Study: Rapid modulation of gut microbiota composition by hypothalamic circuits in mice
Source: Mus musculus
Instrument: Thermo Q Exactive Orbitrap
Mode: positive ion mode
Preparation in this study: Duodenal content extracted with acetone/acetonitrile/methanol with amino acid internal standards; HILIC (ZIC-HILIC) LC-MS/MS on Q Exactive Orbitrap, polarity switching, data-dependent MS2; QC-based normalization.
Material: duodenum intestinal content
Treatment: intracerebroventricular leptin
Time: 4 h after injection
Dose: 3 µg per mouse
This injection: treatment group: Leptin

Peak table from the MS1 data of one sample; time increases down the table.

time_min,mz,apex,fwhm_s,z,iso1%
14.69,297.132,7.3e5,19,1,11
14.69,184.140,4.2e5,19,-,-
14.69,278.160,4.1e5,16,2,30
14.69,184.004,2.5e5,19,-,-
14.69,437.261,1.3e5,13,-,-
14.69,110.020,1.2e5,87,-,-
14.69,474.267,1.2e5,16,-,-
14.69,102.066,8.7e4,84,-,-
14.69,286.597,7.2e4,19,-,-
14.69,120.102,7.1e4,87,-,-
14.69,117.066,7.0e4,35,-,-
14.69,496.622,5.7e4,22,-,-
14.69,190.144,5.2e4,74,-,-
14.69,190.107,5.2e4,77,-,-
14.69,378.130,4.9e4,22,-,-
14.69,123.099,4.5e4,71,-,-
14.69,109.072,4.5e4,32,-,-
14.69,306.279,4.3e4,170,-,-
14.69,95.024,4.3e4,116,-,-
14.69,663.720,4.0e4,13,-,-
14.69,389.623,3.8e4,26,-,-
14.69,180.102,3.7e4,90,-,-
14.69,205.097,3.6e4,84,-,-
14.69,92.059,3.3e4,209,-,-
14.74,137.046,8.6e5,58,-,-
14.74,72.081,3.7e5,16,-,-
14.74,214.647,3.0e5,13,-,-
14.74,555.313,1.7e5,13,-,-
14.74,297.588,1.5e5,22,2,22
14.74,442.276,9.4e4,16,-,-
14.74,786.599,8.4e4,26,1,46
14.74,256.175,6.2e4,22,-,-
14.74,467.064,4.8e4,22,-,-
14.74,131.120,3.8e4,51,-,-
14.74,150.128,3.4e4,68,-,-
14.74,174.113,3.4e4,90,-,-
14.74,92.110,3.3e4,26,-,-
14.74,228.008,3.3e4,42,-,-
14.80,82.048,8.4e5,157,-,-
14.80,79.990,8.1e5,26,-,-
14.80,269.160,7.6e5,13,-,-
14.80,428.286,6.7e5,13,1,19
14.80,62.060,5.8e5,51,1,5
14.80,74.060,5.4e5,39,-,-
14.80,114.062,3.1e5,87,-,-
14.80,389.250,1.7e5,13,-,-
14.80,114.091,1.5e5,67,-,-
14.80,383.203,1.2e5,13,-,-
14.80,415.175,1.2e5,16,-,-
14.80,169.097,1.2e5,74,-,-
14.80,131.081,1.0e5,32,-,-
14.80,385.255,8.8e4,19,-,-
14.80,274.042,8.1e4,32,-,-
14.80,114.035,7.5e4,51,-,-
14.80,505.253,6.4e4,16,-,-
14.80,115.073,4.6e4,42,-,-
14.80,132.097,4.3e4,74,-,-
14.80,228.037,4.3e4,29,-,-
14.80,158.154,4.2e4,196,-,-
14.80,127.033,4.1e4,99,-,-
14.80,332.181,4.1e4,19,-,-
14.80,458.297,3.9e4,16,-,-
14.80,784.584,3.7e4,19,-,-
14.80,372.310,3.6e4,621,-,-
14.85,136.048,2.2e5,19,-,-
14.85,198.123,1.6e5,13,-,-
14.85,114.098,9.7e4,96,-,-
14.85,423.235,6.2e4,19,-,-
14.85,460.233,6.0e4,13,-,-
14.91,322.187,1.5e6,16,1,15
14.91,331.234,3.7e5,16,-,-
14.91,356.192,1.6e5,23,-,-
14.91,474.099,5.0e4,29,-,-
14.91,96.057,4.6e4,29,-,-
14.91,87.044,4.1e4,67,-,-
14.91,138.058,3.2e4,77,-,-
14.96,144.982,9.1e5,13,-,-
14.96,395.229,2.5e5,16,1,16
14.96,365.218,2.2e5,13,-,-
14.96,374.239,1.9e5,13,-,-
14.96,204.148,5.7e4,16,-,-
15.01,634.323,1.3e5,16,-,-
15.01,457.240,8.1e4,16,-,-
15.01,465.106,6.4e4,26,-,-
15.01,487.088,5.8e4,32,-,-
15.01,482.272,5.6e4,16,-,-
15.07,105.043,5.6e5,22,-,-
15.07,262.050,5.3e5,13,-,-
15.07,133.028,1.6e5,13,-,-
15.07,317.665,4.9e4,16,-,-
15.07,423.971,4.1e4,13,-,-
15.12,304.022,3.1e5,26,-,-
15.12,114.063,2.8e5,90,-,-
15.12,157.061,2.1e5,39,-,-
15.12,252.977,1.6e5,13,-,-
15.12,137.983,1.3e5,16,-,-
15.12,169.061,1.1e5,71,-,-
15.12,248.021,1.1e5,13,-,-
15.12,205.155,7.5e4,16,-,-
15.12,345.224,7.4e4,22,-,-
15.12,257.932,6.9e4,16,-,-
15.12,262.887,5.8e4,16,-,-
15.17,123.055,1.2e6,83,-,-
15.17,294.181,7.2e5,13,-,-
15.17,104.071,6.4e5,77,-,-
15.17,124.100,4.3e5,244,-,-
15.17,72.081,3.5e5,67,-,-
15.17,197.103,3.1e5,13,-,-
15.17,61.040,2.9e5,116,-,-
15.17,142.939,2.1e5,29,-,-
15.17,389.250,1.8e5,13,-,-
15.17,322.212,1.6e5,16,-,-
15.17,186.136,1.5e5,16,-,-
15.17,183.965,1.4e5,32,-,-
15.17,389.235,1.0e5,13,2,50
15.17,206.114,9.9e4,16,-,-
15.17,134.081,9.4e4,96,-,-
15.17,326.004,8.3e4,35,-,-
15.17,357.249,6.9e4,22,-,-
15.17,271.074,6.8e4,35,-,-
15.17,82.053,6.6e4,90,-,-
15.17,353.324,6.4e4,296,-,-
15.17,158.912,5.9e4,29,-,-
15.17,234.947,5.4e4,22,-,-
15.17,96.057,4.3e4,13,-,-
15.17,376.986,3.3e4,22,-,-
15.23,227.114,6.4e5,16,1,11
15.23,361.198,4.1e5,13,-,-
15.23,114.062,2.3e5,42,-,-
15.23,345.249,2.2e5,13,-,-
15.23,361.244,2.1e5,13,-,-
15.23,600.371,1.6e5,16,-,-
15.23,271.140,1.1e5,16,-,-
15.23,227.916,3.4e4,48,-,-
15.28,110.060,6.7e4,45,-,-
15.28,428.219,5.6e4,13,-,-
15.28,114.073,5.6e4,199,-,-
15.28,114.055,3.9e4,45,-,-
15.33,288.203,1.3e6,35,1,12
15.33,144.982,1.3e6,45,-,-
15.33,137.046,8.7e5,13,-,-
15.33,151.061,8.7e5,906,-,-
15.33,141.113,8.0e5,26,-,-
15.33,74.060,6.2e5,42,-,-
15.33,227.125,5.8e5,80,1,10
15.33,326.182,3.3e5,13,-,-
15.33,132.066,1.6e5,238,-,-
15.33,432.281,1.2e5,19,-,-
15.33,291.033,8.3e4,42,-,-
15.33,397.219,7.9e4,19,-,-
15.33,164.920,7.6e4,35,-,-
15.33,220.108,7.5e4,22,-,-
15.33,128.082,5.8e4,199,-,-
15.33,96.057,4.3e4,16,-,-
15.33,217.154,3.7e4,38,-,-
15.33,412.113,3.5e4,22,-,-
15.33,110.071,3.3e4,64,-,-
15.33,123.099,3.3e4,22,-,-
15.39,319.140,1.5e6,13,1,15
15.39,240.170,1.3e6,13,1,11
15.39,331.234,3.7e5,29,1,15
15.39,114.063,2.4e5,22,-,-
15.39,66.034,2.3e5,67,-,-
15.39,359.240,2.1e5,22,-,-
15.39,184.108,1.7e5,13,-,-
15.39,209.946,8.6e4,61,-,-
15.39,188.139,8.5e4,13,-,-
15.39,114.100,7.4e4,19,-,-
15.39,81.065,3.9e4,19,-,-
15.44,189.134,1.4e5,13,-,-
15.44,375.234,1.3e5,16,-,-
15.44,486.213,4.8e4,13,-,-
15.49,416.261,2.3e5,13,-,-
15.49,203.139,1.3e5,22,-,-
15.49,168.077,9.4e4,58,-,-
15.49,413.214,6.2e4,16,-,-
15.49,445.277,4.2e4,13,-,-
15.49,402.271,4.2e4,64,-,-
15.49,99.055,3.1e4,299,-,-
15.55,317.218,3.9e5,13,-,-
15.55,361.244,3.5e5,13,1,19
15.55,347.229,2.2e5,13,-,-
15.55,147.044,2.0e5,13,-,-
15.55,83.040,1.6e5,35,-,-
15.55,146.605,1.5e5,13,-,-
15.55,389.250,1.3e5,13,-,-
15.55,356.192,1.1e5,16,-,-
15.55,505.280,1.0e5,13,-,-
15.55,314.184,9.9e4,13,-,-
15.55,275.175,9.7e4,13,-,-
15.55,323.182,9.6e4,13,-,-
15.55,389.695,7.2e4,13,-,-
15.55,282.179,5.5e4,16,-,-
15.55,159.113,4.9e4,42,-,-
15.55,515.318,3.3e4,26,-,-
15.55,89.115,3.1e4,180,-,-
15.55,145.108,3.1e4,32,-,-
15.60,137.046,7.9e5,26,-,-
15.60,401.160,1.0e5,13,-,-
15.60,333.192,8.2e4,13,-,-
15.60,181.108,7.8e4,19,-,-
15.60,230.222,5.1e4,19,-,-
15.65,141.113,7.0e5,16,-,-
15.65,190.097,5.7e5,19,1,10
15.65,478.743,1.3e5,16,2,34
15.65,442.277,7.1e4,19,-,-
15.65,96.057,4.1e4,16,-,-
15.65,458.271,3.6e4,19,-,-
15.65,723.857,3.2e4,19,-,-
15.71,62.060,4.1e5,42,-,-
15.71,383.203,1.6e5,19,1,23
15.71,123.941,5.5e4,54,-,-
15.71,142.948,5.5e4,48,-,-
15.71,123.040,3.7e4,48,-,-
15.76,151.035,1.0e6,61,1,12
15.76,584.340,1.7e5,13,1,25
15.76,192.062,1.6e5,61,-,-
15.76,374.240,1.1e5,26,-,-
15.76,381.213,5.9e4,10,-,-
15.81,255.145,6.7e5,13,1,11
15.81,345.224,1.0e5,26,-,-
15.81,347.211,6.3e4,26,-,-
15.81,783.436,5.1e4,13,-,-
15.81,653.350,4.6e4,13,-,-
15.87,347.229,2.2e5,19,-,-
15.87,388.255,2.1e5,16,-,-
15.87,464.254,1.8e5,16,-,-
15.87,83.040,1.5e5,32,-,-
15.87,342.177,1.1e5,13,-,-
15.87,414.271,8.2e4,22,-,-
15.87,158.964,5.6e4,51,-,-
15.87,131.118,5.0e4,173,-,-
15.92,361.244,1.5e5,19,-,-
15.92,94.045,5.6e4,32,-,-
15.92,152.039,4.8e4,42,-,-
15.92,371.240,4.1e4,45,-,-
15.97,271.152,5.0e5,13,2,22
15.97,107.967,2.9e5,51,-,-
15.97,165.051,2.9e5,64,-,-
15.97,114.062,2.5e5,109,-,-
15.97,541.298,2.2e5,13,1,30
15.97,418.266,2.0e5,13,-,-
15.97,280.673,1.0e5,13,-,-
15.97,192.074,9.6e4,16,-,-
15.97,168.025,6.3e4,38,-,-
15.97,377.196,6.1e4,16,-,-
15.97,167.048,4.6e4,51,-,-
15.97,435.235,4.4e4,16,-,-
15.97,96.057,4.4e4,26,-,-
15.97,110.008,4.1e4,54,-,-
16.03,260.197,1.3e6,13,1,12
16.03,74.060,5.9e5,29,-,-
16.03,165.088,3.5e5,10,-,-
16.03,443.224,6.3e4,16,-,-
16.03,172.956,3.3e4,51,-,-
16.08,259.086,1.3e6,13,1,8
16.08,375.234,2.2e5,16,1,17
16.08,324.166,8.1e4,13,-,-
16.14,93.045,1.5e5,32,-,-
16.14,331.208,1.4e5,19,-,-
16.14,294.217,1.2e5,13,-,-
16.14,82.052,8.9e4,32,-,-
16.14,216.014,6.8e4,16,-,-
16.14,342.127,4.8e4,13,-,-
16.14,138.066,4.4e4,38,-,-
16.14,156.065,4.3e4,13,-,-
16.14,361.124,4.3e4,16,-,-
16.14,205.119,4.1e4,13,-,-
16.14,233.063,3.7e4,13,-,-
16.19,118.079,1.2e6,16,-,-
16.19,137.046,7.7e5,32,-,-
16.19,164.085,6.1e5,16,-,-
16.19,187.070,5.2e5,16,-,-
16.19,84.057,4.7e5,93,-,-
16.19,67.042,4.3e5,280,1,6
16.19,311.146,3.0e5,13,-,-
16.19,66.034,2.3e5,16,-,-
16.19,164.091,1.9e5,16,-,-
16.19,320.157,1.8e5,13,-,-
16.19,333.128,1.5e5,13,-,-
16.19,269.135,1.2e5,16,-,-
16.19,224.051,1.0e5,16,-,-
16.19,342.139,9.8e4,16,-,-
16.19,339.142,9.0e4,16,-,-
16.19,194.033,8.8e4,16,-,-
16.19,365.065,7.9e4,16,-,-
16.19,333.115,6.9e4,13,-,-
16.19,114.100,6.3e4,38,-,-
16.19,277.983,5.1e4,19,-,-
16.24,200.041,3.4e5,22,1,9
16.24,306.159,2.8e5,16,-,-
16.24,317.218,2.0e5,16,-,-
16.24,409.244,2.0e5,13,-,-
16.24,83.081,1.7e5,29,-,-
16.24,256.001,1.4e5,19,-,-
16.24,156.085,8.0e4,16,-,-
16.24,446.272,7.9e4,13,-,-
16.24,387.047,7.1e4,16,-,-
16.24,176.128,6.2e4,145,-,-
16.24,265.013,5.2e4,16,-,-
16.24,497.282,4.0e4,22,-,-
16.24,150.077,4.0e4,119,-,-
16.29,76.039,1.0e6,19,-,-
16.29,104.071,8.4e5,80,-,-
16.29,141.113,7.6e5,51,-,-
16.29,209.052,1.2e5,26,-,-
16.29,349.190,1.1e5,13,-,-
16.29,274.212,9.3e4,13,-,-
16.29,492.242,8.2e4,58,2,63
16.29,249.145,7.3e4,22,-,-
16.29,208.181,4.5e4,13,-,-
16.29,241.041,4.0e4,16,-,-
16.29,137.071,3.8e4,122,-,-
16.29,343.233,3.8e4,29,-,-
16.29,245.972,3.5e4,19,-,-
16.29,272.991,3.5e4,19,-,-
16.29,471.292,3.4e4,19,-,-
16.29,436.763,3.1e4,13,-,-
16.35,124.087,4.2e5,19,1,7
16.35,72.081,3.5e5,35,-,-
16.35,107.967,2.6e5,16,-,-
16.35,148.993,1.1e5,19,-,-
16.35,418.265,1.1e5,16,-,-
16.35,345.224,9.7e4,16,-,-
16.35,312.166,6.8e4,22,-,-
16.35,286.176,5.3e4,22,-,-
16.40,79.990,7.4e5,13,-,-
16.40,161.128,4.5e5,13,-,-
16.40,60.081,1.9e5,93,-,-
16.40,361.219,1.1e5,10,-,-
16.40,253.129,9.5e4,13,-,-
16.40,70.065,6.8e4,90,-,-
16.40,883.473,5.8e4,16,-,-
16.40,329.324,5.5e4,447,-,-
16.40,143.082,4.7e4,90,-,-
16.40,402.245,4.4e4,16,-,-
16.40,222.149,3.5e4,190,-,-
16.45,175.144,7.8e5,16,1,7
16.45,347.229,3.6e5,16,1,18
16.45,61.040,2.8e5,55,-,-
16.45,303.202,2.2e5,16,-,-
16.45,278.153,1.1e5,23,-,-
16.45,416.261,6.4e4,13,-,-
16.51,197.101,1.1e6,19,1,6
16.51,349.230,6.7e5,13,-,-
16.51,176.116,6.3e5,16,-,-
16.51,130.097,2.3e5,16,-,-
16.51,371.212,1.8e5,13,-,-
16.51,83.040,1.6e5,45,-,-
16.51,158.092,1.5e5,16,-,-
16.51,184.124,1.2e5,13,-,-
16.51,275.043,1.2e5,16,-,-
16.51,212.139,8.9e4,16,-,-
16.56,358.184,1.1e5,16,-,-
16.56,191.116,7.6e4,13,-,-
16.56,213.075,7.0e4,19,-,-
16.56,207.109,6.7e4,16,-,-
16.56,663.225,5.4e4,13,-,-
16.56,175.180,5.2e4,16,-,-
16.56,184.144,4.8e4,13,-,-
16.61,489.114,4.5e5,19,1,14
16.61,375.235,3.4e5,13,-,-
16.61,361.198,1.6e5,13,-,-
16.61,219.083,1.5e5,19,-,-
16.61,282.078,9.5e4,23,-,-
16.61,511.097,8.2e4,20,-,-
16.61,260.096,8.1e4,19,-,-
16.61,191.139,7.4e4,13,-,-
16.61,82.053,7.4e4,58,-,-
16.61,511.291,6.2e4,13,-,-
16.61,381.222,4.9e4,13,-,-
16.61,381.212,4.4e4,23,-,-
16.61,440.337,4.0e4,380,-,-
16.61,297.025,3.6e4,13,-,-
16.61,389.258,3.3e4,35,-,-
16.67,144.982,1.1e6,71,-,-
16.67,274.187,9.2e5,16,1,11
16.67,137.046,7.8e5,19,-,-
16.67,74.060,6.2e5,35,-,-
16.67,79.029,5.4e5,183,-,-
16.67,136.062,3.1e5,68,-,-
16.67,241.129,3.1e5,16,-,-
16.67,66.034,2.3e5,29,-,-
16.67,160.097,1.8e5,170,-,-
16.67,199.180,6.1e4,679,-,-
16.67,153.066,4.9e4,16,-,-
16.67,165.112,4.0e4,93,-,-
16.67,114.074,3.8e4,154,-,-
16.72,257.124,9.0e5,13,1,9
16.72,246.181,3.7e5,13,-,-
16.72,260.171,2.7e5,16,-,-
16.72,338.182,2.0e5,13,-,-
16.72,181.133,1.6e5,19,-,-
16.72,199.131,6.2e4,19,-,-
16.72,345.213,5.7e4,13,-,-
16.72,360.224,5.4e4,23,-,-
16.72,96.057,5.3e4,71,-,-
16.72,575.223,5.2e4,22,-,-
16.72,374.239,4.3e4,16,-,-
16.78,317.218,2.1e5,13,-,-
